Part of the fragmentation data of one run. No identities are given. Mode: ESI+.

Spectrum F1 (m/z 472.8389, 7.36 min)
450.2951:14 377.2240:17 375.2091:18 333.1948:19 318.7107:11 289.1691:11 277.1024:28 261.1165:23 251.0820:27 233.0735:18 221.1414:16 177.1147:37 163.0800:16 144.0793:14 134.0945:12 133.0889:100 124.0820:11 117.0911:17 89.0622:78 85.1040:26 80.0577:14 73.0316:12

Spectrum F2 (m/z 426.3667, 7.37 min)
426.3668:100 406.7659:5 406.2692:8 373.2339:10 368.3017:4 367.2949:15 357.2391:4 356.2272:4 355.2248:18 321.1252:4 277.1031:8 265.2585:6 251.0855:10 233.0719:7 207.0583:4 189.0473:4 152.9997:4 144.1051:15 133.0890:6 121.1039:6 97.1034:7 85.0305:77

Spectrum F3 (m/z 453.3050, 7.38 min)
453.3031:100 451.7926:3 451.2977:14 450.7964:35 450.2958:75 428.7780:4 428.2832:6 406.2606:3 333.1994:4 296.6999:3 296.1962:5 277.1018:7 251.0850:8 233.0772:4 207.0567:4 181.0396:3 177.1168:8 144.0802:4 133.0888:18 102.0686:3 89.0620:23 85.1043:3

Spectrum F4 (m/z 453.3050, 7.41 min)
453.3027:100 451.8030:6 451.2971:17 450.7955:50 450.2948:70 428.7819:6 428.2808:11 333.1985:5 321.1244:5 296.2007:6 289.1657:6 277.0996:4 251.0822:7 233.0703:5 207.0557:6 177.1148:6 149.0629:4 133.0884:18 124.0845:5 102.0707:4 89.0609:12 71.0896:5

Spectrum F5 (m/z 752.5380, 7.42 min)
752.5381:39 751.5347:100

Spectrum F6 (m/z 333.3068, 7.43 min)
331.2169:3 329.2045:4 240.2712:6 215.0271:4 150.0677:11 149.0632:100 146.9968:4 109.1031:4 106.0378:5 105.0362:36 89.0610:6

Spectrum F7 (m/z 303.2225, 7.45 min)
155.0729:3 145.0885:17 117.0207:2 99.0095:3 90.0282:3 89.0254:100 71.0148:25

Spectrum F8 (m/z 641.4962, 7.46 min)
338.1144:15 337.1116:67 327.2103:3 326.2090:17 325.2052:100 183.2148:2 177.1162:6 133.0883:12 89.0616:8

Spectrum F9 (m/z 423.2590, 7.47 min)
237.0568:5 199.0040:16 181.9968:4 180.9931:100 162.9823:32 152.9976:42 134.9868:10

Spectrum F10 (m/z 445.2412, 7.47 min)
445.2413:44 443.3431:100 390.1803:3 389.1772:20 371.1670:3 343.1713:3 333.1143:9 315.1030:12 287.1070:3 259.0391:9 179.0714:12 177.0325:3

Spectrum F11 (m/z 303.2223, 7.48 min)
210.9730:4 145.0897:17 99.0085:5 89.0251:100 71.0154:30

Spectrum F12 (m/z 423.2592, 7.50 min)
237.0572:4 199.0042:15 181.9965:4 180.9932:100 162.9824:36 152.9978:47 134.9866:12

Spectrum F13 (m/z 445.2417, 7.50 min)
445.2415:49 443.3431:100 390.1814:4 389.1775:22 371.1662:4 343.1711:4 333.1140:11 316.1066:2 315.1032:16 287.1069:4 277.0504:2 259.0393:13 179.0714:14 177.0319:4

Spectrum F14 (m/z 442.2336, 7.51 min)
390.1826:7 389.1771:100 371.1665:15 345.1840:7 343.1707:19 333.1140:55 316.1061:6 315.1027:69 289.1232:6 287.1089:14 277.0513:8 259.0391:54 246.0104:5 231.0435:7 217.9788:5 199.0045:10 180.9933:50 179.0712:71 177.0322:16 162.9819:12 159.0211:8 152.9981:12

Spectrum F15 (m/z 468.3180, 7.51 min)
367.1954:3 311.1321:7 293.1189:4 255.0683:3 237.0584:11 199.0047:23 182.9942:2 181.9966:5 180.9933:100 162.9825:19 152.9974:15 134.9860:3 133.0883:8 89.0618:7

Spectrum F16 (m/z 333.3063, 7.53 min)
331.2183:6 228.9801:4 215.0272:5 151.0991:5 150.0664:11 149.0627:100 105.0367:14 89.0620:9 85.1016:9

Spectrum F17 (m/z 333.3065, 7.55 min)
285.0659:3 215.0269:5 150.0665:10 149.0629:100 133.0890:3 106.0417:3 105.0356:23 91.0539:3 89.0615:14 85.0996:4

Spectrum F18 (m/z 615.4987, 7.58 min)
615.4980:7 598.4744:9 597.4705:19 415.2615:21 371.2349:4 315.2926:8 271.2690:10 265.1677:6 227.2391:4 221.1417:12 183.2139:19 178.1200:6 177.1158:52 141.1662:4 134.0923:9 133.0885:100 127.1506:6 117.0939:6 113.1347:6 99.1188:5 89.0619:52 85.1038:12

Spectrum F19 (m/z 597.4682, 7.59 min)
595.2610:100 595.1414:3 553.4468:3 474.2280:5 473.2217:12 407.0645:5 376.1530:5 375.1478:29 371.2373:3 283.1797:3 265.1709:3 261.1124:5 221.1413:6 183.2144:9 177.1159:22 134.0898:4 133.0883:46 131.0733:4 117.0938:4 89.0618:31 85.1036:7 71.0856:3

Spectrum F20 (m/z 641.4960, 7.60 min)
639.3864:5 638.4255:4 638.3622:4 597.4656:3 592.3966:4 575.4199:4 415.2575:4 338.1129:18 337.1098:78 327.2121:5 326.2066:19 325.2043:100 178.1213:3 177.1147:23 149.0628:9 134.0934:5 133.0890:44 113.1352:5 90.0648:4 89.0617:35 87.0472:4 85.1017:5

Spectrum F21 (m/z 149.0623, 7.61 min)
149.0637:13 106.0406:12 105.0373:100 95.0509:44 77.0405:22

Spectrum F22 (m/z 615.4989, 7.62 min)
615.4984:4 598.4717:6 597.4655:14 415.2627:15 327.2115:4 315.2969:4 271.2672:4 221.1427:10 184.2185:4 183.2142:17 178.1206:4 177.1158:47 175.0983:4 134.0907:6 133.0881:100 127.1544:5 117.0947:4 107.0720:3 89.0617:48 87.0471:4 85.1036:6 71.0878:3

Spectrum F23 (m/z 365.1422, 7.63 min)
365.1423:100 337.2132:6 285.0721:4 243.1056:11 215.0262:8 207.0567:5 163.0764:6

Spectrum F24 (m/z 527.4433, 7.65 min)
525.8616:55 525.3591:100 510.4160:3 509.4134:8 328.2118:5 327.2067:23 283.1790:6 239.1531:4 221.1429:7 183.2137:8 178.1190:6 177.1148:41 151.1015:3 141.1644:3 134.0930:4 133.0879:73 117.0916:4 113.1350:3 89.0613:46 87.0468:4 85.1034:8 71.0871:4

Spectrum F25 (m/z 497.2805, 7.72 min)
497.2808:100 495.3187:1 443.2271:1 442.2228:4 441.2157:11 441.1536:1 437.2657:1 423.2018:1 396.2151:1 395.2109:4 385.1558:1 368.2159:1 367.2141:2 367.1456:3 367.1046:1 303.1897:2 295.1580:1 293.1401:1 285.1812:1 261.1117:1 133.0890:2 89.0623:2

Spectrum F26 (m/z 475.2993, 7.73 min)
473.3431:6 335.1846:4 271.0840:5 243.0892:4 225.0787:4 215.0959:4 215.0214:21 197.0829:9 197.0131:9 188.0303:7 187.0263:100 170.0185:8 169.0163:91 159.0312:58 151.0041:5 143.0367:4 142.0231:7 141.0206:72 123.0101:26 113.0269:4

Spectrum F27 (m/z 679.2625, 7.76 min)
677.4932:38 367.1497:3 366.1449:26 365.1420:100 338.1147:11 337.1100:52

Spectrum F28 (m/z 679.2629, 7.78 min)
677.4945:47 366.1448:21 365.1411:100 338.1146:8 337.1102:46

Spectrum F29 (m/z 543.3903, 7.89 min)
505.3388:23 487.3322:15 447.3075:15 429.2929:15 389.2544:27 338.1131:13 337.1092:100 327.2081:15 313.2046:20 301.2975:14 300.2951:15 267.1294:14 261.1112:16 255.1652:17 233.1802:20 233.0822:22 211.0610:14 177.1162:17 175.1355:45 133.0888:30 117.0932:47 89.0627:18

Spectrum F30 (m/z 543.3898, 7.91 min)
487.3316:27 447.2998:26 389.2532:54 337.1085:100 331.2182:26 329.2024:13 314.2032:13 313.2050:31 300.2939:18 255.1616:14 233.0840:18 177.1165:14 175.1348:43 157.1258:18 133.0889:21 117.0926:71 115.0778:36 103.0780:13 89.0620:17 87.0454:14

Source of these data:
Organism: Homo sapiens
Mass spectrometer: maXis
Study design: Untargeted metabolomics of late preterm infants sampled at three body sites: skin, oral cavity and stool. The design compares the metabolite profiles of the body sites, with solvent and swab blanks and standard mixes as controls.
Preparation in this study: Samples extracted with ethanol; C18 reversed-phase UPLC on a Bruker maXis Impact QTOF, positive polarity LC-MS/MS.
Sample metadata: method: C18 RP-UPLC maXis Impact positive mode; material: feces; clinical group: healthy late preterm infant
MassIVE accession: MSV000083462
